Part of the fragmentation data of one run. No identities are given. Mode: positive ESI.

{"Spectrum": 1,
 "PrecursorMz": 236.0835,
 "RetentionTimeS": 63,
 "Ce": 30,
 "peakList": {"67.956": 2, "71.085": 2, "92.011": 4, "170.990": 2, "236.083": 100}}

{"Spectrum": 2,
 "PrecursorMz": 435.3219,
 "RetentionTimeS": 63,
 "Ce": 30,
 "peakList": {"71.054": 62, "92.008": 92, "103.111": 71, "146.993": 83, "264.125": 77, "293.819": 100}}

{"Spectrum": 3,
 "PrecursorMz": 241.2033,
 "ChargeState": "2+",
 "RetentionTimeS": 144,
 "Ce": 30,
 "peakList": {"58.065": 100, "81.070": 19, "84.081": 7, "102.127": 5, "123.116": 37, "140.143": 11, "198.993": 3, "241.202": 31, "342.261": 79, "343.266": 9}}

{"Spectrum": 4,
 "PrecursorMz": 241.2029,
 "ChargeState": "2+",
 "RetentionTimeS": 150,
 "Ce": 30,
 "peakList": {"58.065": 100, "81.070": 15, "84.081": 7, "95.085": 4, "102.127": 5, "123.117": 32, "140.143": 9, "241.202": 30, "342.262": 67, "343.266": 8}}

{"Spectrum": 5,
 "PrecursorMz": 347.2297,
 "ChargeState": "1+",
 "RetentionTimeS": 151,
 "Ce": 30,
 "peakList": {"80.948": 3, "92.008": 3, "92.013": 3, "182.046": 3, "223.928": 3, "248.161": 3, "256.216": 3, "334.856": 2, "347.233": 100}}

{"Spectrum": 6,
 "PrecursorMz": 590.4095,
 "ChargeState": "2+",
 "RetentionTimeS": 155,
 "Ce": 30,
 "peakList": {"87.044": 22, "89.060": 100, "101.060": 17, "103.075": 27, "133.086": 76, "147.101": 24, "166.266": 14, "277.314": 14, "286.866": 16, "614.575": 16}}

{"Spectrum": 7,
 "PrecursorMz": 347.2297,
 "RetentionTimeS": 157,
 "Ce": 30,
 "peakList": {"80.947": 2, "107.094": 2, "117.146": 2, "290.072": 3, "347.234": 100}}

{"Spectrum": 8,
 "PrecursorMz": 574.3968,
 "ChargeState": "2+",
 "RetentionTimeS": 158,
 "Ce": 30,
 "peakList": {"87.044": 59, "89.059": 100, "101.060": 43, "103.075": 29, "117.091": 8, "131.069": 8, "133.086": 70, "147.102": 23, "177.112": 15, "191.128": 13}}

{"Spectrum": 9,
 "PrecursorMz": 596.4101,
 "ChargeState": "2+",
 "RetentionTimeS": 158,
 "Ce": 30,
 "peakList": {"87.044": 28, "89.060": 100, "92.008": 10, "92.012": 11, "101.059": 17, "103.075": 13, "133.086": 65, "147.101": 15, "177.111": 19, "191.128": 12}}

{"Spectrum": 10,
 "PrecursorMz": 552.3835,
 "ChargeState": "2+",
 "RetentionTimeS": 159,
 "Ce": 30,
 "peakList": {"87.044": 18, "89.060": 100, "92.006": 7, "92.012": 15, "101.060": 15, "103.075": 24, "133.086": 62, "147.101": 24, "177.111": 15, "191.128": 11}}

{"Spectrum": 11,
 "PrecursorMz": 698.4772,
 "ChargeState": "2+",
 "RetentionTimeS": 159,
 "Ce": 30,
 "peakList": {"101.059": 32, "103.075": 39, "133.086": 100, "147.101": 38, "177.111": 21, "191.126": 22, "235.153": 12, "658.854": 13, "756.682": 12, "1167.810": 13}}

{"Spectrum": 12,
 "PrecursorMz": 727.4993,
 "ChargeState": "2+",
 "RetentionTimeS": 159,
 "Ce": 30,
 "peakList": {"101.059": 31, "103.075": 29, "117.090": 14, "133.086": 100, "144.136": 14, "145.122": 14, "147.101": 45, "177.111": 36, "191.127": 15, "215.212": 15}}

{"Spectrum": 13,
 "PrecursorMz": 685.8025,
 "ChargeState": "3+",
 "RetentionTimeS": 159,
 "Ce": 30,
 "peakList": {"145.121": 67, "147.101": 76, "161.116": 33, "177.111": 100, "191.128": 30, "225.530": 32, "697.465": 39, "1143.187": 37, "1319.566": 41, "1398.513": 41}}

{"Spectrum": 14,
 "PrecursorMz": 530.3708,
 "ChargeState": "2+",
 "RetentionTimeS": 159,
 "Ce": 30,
 "peakList": {"87.044": 59, "89.060": 100, "92.010": 11, "101.059": 31, "103.075": 32, "117.091": 8, "133.086": 52, "147.101": 23, "177.111": 16, "191.128": 8}}

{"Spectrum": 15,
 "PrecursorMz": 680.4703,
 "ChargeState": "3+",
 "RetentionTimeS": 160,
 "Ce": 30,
 "peakList": {"145.121": 79, "147.100": 82, "177.111": 100, "189.147": 38, "191.127": 56, "235.151": 36, "484.432": 36, "541.538": 42, "590.661": 34, "1580.943": 48}}

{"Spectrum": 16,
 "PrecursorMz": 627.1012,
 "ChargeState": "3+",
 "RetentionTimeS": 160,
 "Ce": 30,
 "peakList": {"133.085": 100, "145.121": 29, "147.100": 21, "177.111": 32, "191.127": 30, "361.387": 12, "416.962": 14, "1506.140": 19, "1509.204": 16, "1668.496": 17}}

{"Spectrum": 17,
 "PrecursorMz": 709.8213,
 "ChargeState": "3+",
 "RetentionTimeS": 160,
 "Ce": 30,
 "peakList": {"147.101": 78, "173.116": 24, "177.111": 100, "191.127": 48, "221.137": 27, "523.308": 26, "544.441": 26, "544.514": 29, "1210.276": 38, "1269.212": 32}}

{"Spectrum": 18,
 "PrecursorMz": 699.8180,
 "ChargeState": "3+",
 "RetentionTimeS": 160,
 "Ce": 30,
 "peakList": {"145.121": 38, "147.100": 53, "159.136": 28, "177.111": 100, "189.147": 31, "191.127": 69, "235.151": 32, "329.168": 28, "725.991": 31, "993.788": 35}}

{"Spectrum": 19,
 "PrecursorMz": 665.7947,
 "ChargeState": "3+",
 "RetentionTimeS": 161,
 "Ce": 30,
 "peakList": {"145.121": 92, "147.100": 81, "159.136": 38, "177.111": 95, "189.147": 50, "191.127": 100, "205.142": 42, "1009.222": 33, "1177.292": 34, "1880.328": 35}}

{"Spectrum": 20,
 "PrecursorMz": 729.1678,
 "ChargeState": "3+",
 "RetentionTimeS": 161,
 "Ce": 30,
 "peakList": {"177.111": 100, "189.148": 58, "191.127": 80, "205.143": 57, "528.984": 54, "534.138": 54, "1026.483": 73, "1072.521": 62, "1621.026": 79, "1961.517": 73}}

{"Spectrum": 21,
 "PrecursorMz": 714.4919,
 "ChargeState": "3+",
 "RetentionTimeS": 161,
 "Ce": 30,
 "peakList": {"147.100": 61, "177.111": 100, "189.147": 53, "191.126": 61, "203.164": 47, "264.031": 29, "332.834": 34, "355.662": 39, "1097.165": 46, "1193.625": 46}}

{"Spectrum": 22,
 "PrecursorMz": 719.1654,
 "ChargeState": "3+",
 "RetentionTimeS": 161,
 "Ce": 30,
 "peakList": {"159.137": 41, "177.112": 100, "189.148": 50, "191.127": 74, "203.165": 25, "205.143": 37, "235.153": 23, "697.283": 26, "1113.323": 21, "1453.432": 22}}

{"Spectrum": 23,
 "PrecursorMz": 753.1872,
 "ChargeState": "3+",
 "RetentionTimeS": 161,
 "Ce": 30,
 "peakList": {"159.137": 49, "177.111": 100, "189.148": 30, "191.127": 36, "203.163": 41, "354.534": 26, "427.166": 26, "437.541": 28, "508.376": 30, "1073.687": 36}}

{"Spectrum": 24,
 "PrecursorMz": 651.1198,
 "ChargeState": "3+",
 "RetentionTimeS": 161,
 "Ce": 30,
 "peakList": {"145.121": 57, "147.100": 67, "159.138": 22, "177.112": 100, "189.147": 44, "191.127": 58, "203.162": 22, "205.143": 22, "536.646": 22, "1224.622": 27}}

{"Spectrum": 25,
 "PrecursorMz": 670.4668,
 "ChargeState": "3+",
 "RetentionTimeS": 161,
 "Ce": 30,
 "peakList": {"145.121": 99, "147.101": 68, "159.137": 34, "177.111": 100, "189.147": 38, "191.127": 69, "203.163": 47, "205.142": 33, "1798.728": 33, "1810.143": 34}}

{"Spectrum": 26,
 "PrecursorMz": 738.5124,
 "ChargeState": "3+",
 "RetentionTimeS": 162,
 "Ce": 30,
 "peakList": {"159.137": 32, "177.111": 100, "189.147": 64, "191.127": 73, "203.164": 48, "235.153": 39, "378.495": 28, "528.818": 31, "1523.987": 41, "1839.264": 40}}

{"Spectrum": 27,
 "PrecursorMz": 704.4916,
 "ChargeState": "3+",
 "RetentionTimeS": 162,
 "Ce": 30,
 "peakList": {"145.121": 71, "147.101": 100, "159.137": 54, "177.112": 89, "191.127": 96, "203.163": 36, "205.143": 39, "235.153": 33, "1544.237": 25, "1544.634": 32}}

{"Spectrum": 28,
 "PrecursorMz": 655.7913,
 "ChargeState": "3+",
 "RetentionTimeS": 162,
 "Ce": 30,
 "peakList": {"145.121": 70, "147.101": 94, "159.137": 52, "177.111": 78, "189.147": 36, "191.126": 100, "989.364": 36, "1090.734": 33, "1219.296": 35, "1800.453": 38}}

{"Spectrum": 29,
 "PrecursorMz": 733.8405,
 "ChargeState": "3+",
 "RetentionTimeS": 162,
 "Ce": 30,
 "peakList": {"159.138": 51, "177.111": 100, "189.148": 35, "191.127": 53, "203.164": 27, "205.143": 30, "452.050": 28, "602.009": 23, "1305.184": 29, "1686.812": 35}}

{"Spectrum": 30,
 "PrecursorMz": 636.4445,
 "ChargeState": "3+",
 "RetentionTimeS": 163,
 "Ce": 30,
 "peakList": {"133.085": 100, "145.121": 28, "147.101": 45, "159.137": 16, "177.111": 45, "191.127": 30, "205.142": 14, "800.292": 16, "1389.710": 15, "1786.565": 16}}

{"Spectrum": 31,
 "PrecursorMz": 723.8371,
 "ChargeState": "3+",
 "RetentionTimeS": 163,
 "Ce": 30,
 "peakList": {"159.138": 23, "177.112": 100, "189.148": 51, "191.127": 79, "235.155": 27, "658.415": 26, "782.862": 28, "908.572": 27, "1027.020": 28, "1071.772": 29}}

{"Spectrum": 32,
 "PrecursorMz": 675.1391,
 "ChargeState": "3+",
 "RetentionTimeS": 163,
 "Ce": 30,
 "peakList": {"145.122": 92, "147.101": 100, "159.137": 31, "161.116": 24, "177.111": 93, "189.148": 42, "191.128": 82, "203.164": 24, "205.143": 29, "235.152": 30}}

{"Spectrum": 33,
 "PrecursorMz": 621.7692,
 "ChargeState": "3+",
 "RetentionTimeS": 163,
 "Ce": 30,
 "peakList": {"133.085": 100, "145.121": 38, "147.101": 34, "159.137": 25, "177.111": 35, "189.148": 14, "191.128": 26, "203.164": 15, "414.221": 11, "606.185": 13}}

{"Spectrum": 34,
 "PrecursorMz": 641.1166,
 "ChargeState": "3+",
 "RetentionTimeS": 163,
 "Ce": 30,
 "peakList": {"133.085": 100, "145.121": 46, "147.101": 50, "159.137": 28, "177.111": 49, "189.148": 22, "191.127": 46, "203.163": 20, "582.281": 14, "1103.941": 15}}

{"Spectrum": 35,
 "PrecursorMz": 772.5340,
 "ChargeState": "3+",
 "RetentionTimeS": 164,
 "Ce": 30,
 "peakList": {"159.137": 100, "177.111": 43, "191.127": 79, "379.037": 50, "385.484": 42, "392.549": 45, "585.743": 56, "769.747": 59, "807.637": 60, "1099.282": 62}}

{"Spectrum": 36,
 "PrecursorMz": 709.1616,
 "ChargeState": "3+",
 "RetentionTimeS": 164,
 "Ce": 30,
 "peakList": {"147.101": 55, "159.137": 62, "161.116": 33, "177.111": 100, "191.127": 61, "203.163": 38, "235.151": 27, "632.611": 27, "1408.825": 36, "2117.023": 37}}

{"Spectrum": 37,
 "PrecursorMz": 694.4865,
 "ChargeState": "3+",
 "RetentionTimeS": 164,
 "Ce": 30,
 "peakList": {"145.121": 65, "147.101": 100, "159.137": 53, "177.111": 77, "191.126": 47, "203.165": 28, "205.143": 39, "235.153": 32, "1287.389": 32, "1461.911": 32}}

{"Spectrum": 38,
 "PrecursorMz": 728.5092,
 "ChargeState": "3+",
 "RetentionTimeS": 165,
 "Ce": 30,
 "peakList": {"159.138": 46, "177.112": 99, "189.147": 35, "191.128": 100, "203.165": 35, "235.154": 39, "285.071": 38, "387.936": 47, "769.761": 48, "1957.392": 59}}

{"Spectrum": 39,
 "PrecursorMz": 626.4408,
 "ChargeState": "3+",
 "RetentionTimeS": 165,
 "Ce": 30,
 "peakList": {"133.085": 100, "145.121": 49, "147.101": 47, "159.136": 41, "177.111": 47, "189.148": 19, "191.127": 39, "205.143": 16, "526.174": 16, "699.059": 16}}

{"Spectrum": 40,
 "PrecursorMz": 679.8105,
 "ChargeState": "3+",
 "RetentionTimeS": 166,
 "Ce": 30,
 "peakList": {"145.122": 68, "147.100": 75, "159.137": 64, "177.111": 100, "191.127": 100, "203.163": 48, "444.562": 45, "448.271": 42, "530.464": 43, "567.650": 43}}

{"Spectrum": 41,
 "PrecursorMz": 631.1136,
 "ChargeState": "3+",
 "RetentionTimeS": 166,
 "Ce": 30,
 "peakList": {"131.106": 17, "133.085": 100, "145.122": 56, "147.100": 52, "159.137": 29, "177.111": 45, "189.147": 29, "191.127": 42, "249.169": 19, "704.722": 17}}

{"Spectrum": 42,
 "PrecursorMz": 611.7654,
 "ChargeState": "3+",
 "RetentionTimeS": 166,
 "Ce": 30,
 "peakList": {"131.106": 21, "133.085": 100, "145.121": 37, "147.101": 46, "159.137": 28, "177.111": 33, "191.127": 33, "847.250": 20, "929.579": 21, "1715.689": 25}}

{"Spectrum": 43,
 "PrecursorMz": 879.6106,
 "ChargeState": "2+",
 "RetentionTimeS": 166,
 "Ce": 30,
 "peakList": {"133.085": 100, "145.121": 43, "147.101": 33, "159.137": 31, "177.111": 30, "191.127": 25, "329.953": 25, "336.764": 25, "339.715": 29, "551.276": 27}}

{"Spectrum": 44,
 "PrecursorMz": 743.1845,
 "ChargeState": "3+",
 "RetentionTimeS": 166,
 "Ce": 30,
 "peakList": {"159.138": 80, "177.112": 100, "191.128": 67, "270.890": 53, "272.937": 57, "288.716": 65, "412.429": 69, "600.096": 87, "679.387": 77}}

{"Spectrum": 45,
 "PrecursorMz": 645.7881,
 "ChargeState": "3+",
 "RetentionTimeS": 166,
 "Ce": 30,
 "peakList": {"133.085": 100, "145.121": 30, "147.101": 45, "159.137": 30, "161.116": 16, "177.111": 39, "189.148": 20, "191.127": 47, "205.143": 24, "1517.700": 18}}

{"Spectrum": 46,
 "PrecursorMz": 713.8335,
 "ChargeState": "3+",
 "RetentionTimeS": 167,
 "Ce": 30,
 "peakList": {"147.100": 74, "159.137": 70, "177.111": 93, "191.127": 100, "203.164": 55, "205.141": 38, "458.802": 41, "520.345": 36, "628.137": 46, "699.956": 47}}

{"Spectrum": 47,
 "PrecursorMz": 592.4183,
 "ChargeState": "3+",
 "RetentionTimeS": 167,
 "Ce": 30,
 "peakList": {"133.085": 100, "145.121": 52, "147.101": 45, "159.137": 42, "177.111": 56, "191.128": 32, "203.163": 24, "1084.037": 27, "1203.120": 34, "1274.520": 33}}

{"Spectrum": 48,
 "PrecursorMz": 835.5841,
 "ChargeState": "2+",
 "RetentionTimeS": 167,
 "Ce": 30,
 "peakList": {"133.085": 100, "145.121": 61, "147.101": 31, "177.111": 25, "189.148": 30, "359.509": 27, "660.914": 28, "970.884": 29, "1086.415": 30, "1260.824": 28}}

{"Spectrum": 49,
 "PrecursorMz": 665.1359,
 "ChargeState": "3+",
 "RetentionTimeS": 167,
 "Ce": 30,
 "peakList": {"145.121": 74, "147.101": 100, "159.136": 39, "177.111": 63, "191.127": 87, "203.163": 39, "236.389": 29, "356.034": 30, "509.105": 34, "1209.575": 44}}

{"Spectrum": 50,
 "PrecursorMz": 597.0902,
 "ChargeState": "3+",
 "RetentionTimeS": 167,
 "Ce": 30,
 "peakList": {"133.085": 100, "145.122": 44, "147.101": 60, "159.137": 31, "177.111": 35, "189.146": 26, "191.126": 27, "203.163": 31, "1150.223": 28, "1206.312": 27}}

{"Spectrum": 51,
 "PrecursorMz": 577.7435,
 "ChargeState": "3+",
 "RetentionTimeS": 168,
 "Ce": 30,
 "peakList": {"133.086": 100, "145.122": 27, "147.101": 63, "159.137": 29, "177.111": 71, "191.127": 50, "203.164": 21, "205.143": 31, "814.260": 25, "1037.748": 36}}

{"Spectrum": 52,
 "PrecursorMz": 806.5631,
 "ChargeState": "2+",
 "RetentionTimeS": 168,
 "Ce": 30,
 "peakList": {"133.085": 100, "145.121": 62, "147.100": 39, "159.137": 57, "177.110": 39, "191.126": 36, "804.161": 37, "828.714": 38, "874.720": 36, "943.562": 44}}

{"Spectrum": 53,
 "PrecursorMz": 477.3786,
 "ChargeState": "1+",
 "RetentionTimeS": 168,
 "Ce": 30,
 "peakList": {"60.081": 3, "102.127": 100}}

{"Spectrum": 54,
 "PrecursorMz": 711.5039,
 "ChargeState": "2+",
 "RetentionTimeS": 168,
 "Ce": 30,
 "peakList": {"101.060": 48, "101.096": 74, "103.075": 82, "133.086": 100, "145.122": 88, "147.101": 89, "159.138": 67, "177.111": 37, "479.046": 38, "1156.526": 41}}

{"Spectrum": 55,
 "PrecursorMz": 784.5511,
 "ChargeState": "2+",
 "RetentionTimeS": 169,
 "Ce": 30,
 "peakList": {"133.086": 100, "145.122": 43, "147.101": 69, "159.136": 39, "177.111": 47, "191.127": 41, "276.036": 35, "420.455": 43, "688.439": 44, "1144.069": 53}}

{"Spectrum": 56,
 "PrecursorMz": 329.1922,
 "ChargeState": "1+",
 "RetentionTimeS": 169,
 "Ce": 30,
 "peakList": {"98.984": 40, "163.072": 100, "174.991": 5, "177.088": 23, "191.103": 16, "193.119": 25, "221.114": 9, "223.129": 21, "253.140": 7, "329.192": 22}}

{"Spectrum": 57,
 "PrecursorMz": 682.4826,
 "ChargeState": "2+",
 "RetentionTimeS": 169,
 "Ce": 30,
 "peakList": {"101.060": 20, "101.096": 28, "103.075": 53, "133.085": 100, "145.122": 29, "147.101": 50, "159.137": 30, "177.112": 28, "191.127": 32, "1243.799": 21}}

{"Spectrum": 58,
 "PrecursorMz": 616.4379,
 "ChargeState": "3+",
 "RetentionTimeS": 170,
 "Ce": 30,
 "peakList": {"133.086": 100, "145.121": 46, "147.101": 70, "159.137": 49, "175.132": 33, "177.111": 49, "191.126": 45, "205.142": 26, "235.154": 25, "1696.237": 28}}

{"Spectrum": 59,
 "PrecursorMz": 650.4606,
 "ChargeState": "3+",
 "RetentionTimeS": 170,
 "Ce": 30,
 "peakList": {"145.122": 80, "147.100": 100, "159.137": 91, "177.112": 94, "191.127": 99, "205.143": 57, "483.845": 49, "695.695": 57, "836.882": 56, "1565.515": 61}}

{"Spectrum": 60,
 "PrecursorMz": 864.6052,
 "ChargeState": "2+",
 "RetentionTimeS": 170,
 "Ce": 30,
 "peakList": {"133.085": 100, "145.121": 93, "159.136": 55, "417.205": 59, "463.194": 73, "476.764": 56, "627.729": 69, "943.506": 79, "1044.819": 71, "1439.973": 75}}

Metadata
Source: Mus musculus
MS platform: Thermo Q Exactive Orbitrap
Sample: strain: 3T3-L1; treatment: even-chain fatty acid mix (FA 16:0, FA 16:1(9Z)); material: differentiated adipocytes (cultured cells); time: 96 h; genotype: wild type; dose: 100 uM
Study: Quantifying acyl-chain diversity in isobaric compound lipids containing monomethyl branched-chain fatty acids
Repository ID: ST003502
